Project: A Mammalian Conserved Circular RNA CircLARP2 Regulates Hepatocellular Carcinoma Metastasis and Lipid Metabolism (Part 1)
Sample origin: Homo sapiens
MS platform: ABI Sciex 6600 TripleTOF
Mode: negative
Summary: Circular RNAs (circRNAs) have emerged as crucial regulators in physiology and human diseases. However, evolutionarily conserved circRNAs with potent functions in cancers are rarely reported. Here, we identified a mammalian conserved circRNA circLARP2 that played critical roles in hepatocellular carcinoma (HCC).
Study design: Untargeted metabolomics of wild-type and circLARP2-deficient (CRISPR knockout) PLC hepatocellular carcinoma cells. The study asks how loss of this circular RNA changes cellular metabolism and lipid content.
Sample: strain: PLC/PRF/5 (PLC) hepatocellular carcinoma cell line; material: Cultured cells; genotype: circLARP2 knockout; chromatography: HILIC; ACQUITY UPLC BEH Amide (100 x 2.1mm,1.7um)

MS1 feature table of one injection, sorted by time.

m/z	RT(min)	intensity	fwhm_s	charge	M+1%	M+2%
820.5499	11.96	3.4e5	5	-	-	-
789.5884	11.96	1.7e5	26	-	-	-
870.6556	11.96	1.5e5	6	-	-	-
819.5955	11.96	1.0e5	6	-	-	-
688.5308	11.98	9.0e5	8	1	45	-
942.5031	11.98	2.3e5	11	-	-	-
1522.1212	11.98	2.3e5	5	1	86	-
1472.1102	11.98	1.6e5	6	-	-	-
906.5434	11.98	1.1e5	4	-	-	-
880.5343	12.00	6.6e5	13	1	51	-
1558.1855	12.00	5.0e5	12	1	100	61
1584.2023	12.00	4.2e5	7	1	87	42
1555.2175	12.00	2.5e5	10	1	135	-
802.5181	12.00	1.7e5	14	-	-	-
931.6314	12.00	1.6e5	6	-	-	-
781.5989	12.00	1.0e5	5	-	-	-
838.5619	12.02	9.5e5	18	1	53	19
1492.9322	12.02	9.3e5	7	1	100	46
831.6305	12.02	5.3e5	9	-	-	-
1532.1688	12.02	4.5e5	8	1	86	43
1135.7241	12.02	2.3e5	11	1	66	-
964.6959	12.02	2.1e5	5	-	-	-
1530.1897	12.02	2.1e5	9	1	118	-
874.5153	12.03	1.1e6	10	1	56	-
281.2495	12.03	5.1e5	8	1	19	-
1498.1268	12.03	4.8e5	8	1	107	56
780.6397	12.03	3.7e5	6	1	41	-
1546.1866	12.03	3.6e5	10	1	110	55
828.5190	12.03	3.0e5	10	1	41	-
1538.1205	12.03	2.6e5	8	1	88	-
858.5428	12.03	2.3e5	6	-	-	-
283.2650	12.03	1.5e5	11	-	-	-
1580.0919	12.03	1.1e5	8	1	132	-
1512.1028	12.05	9.9e5	7	1	106	49
1460.1106	12.05	9.2e5	8	1	86	40
1526.2032	12.05	3.2e5	8	1	69	-
771.6420	12.05	3.2e5	7	-	-	-
1574.0711	12.05	1.9e5	6	1	91	-
217.7834	12.05	1.5e5	14	-	-	-
480.3116	12.05	1.1e5	5	-	-	-
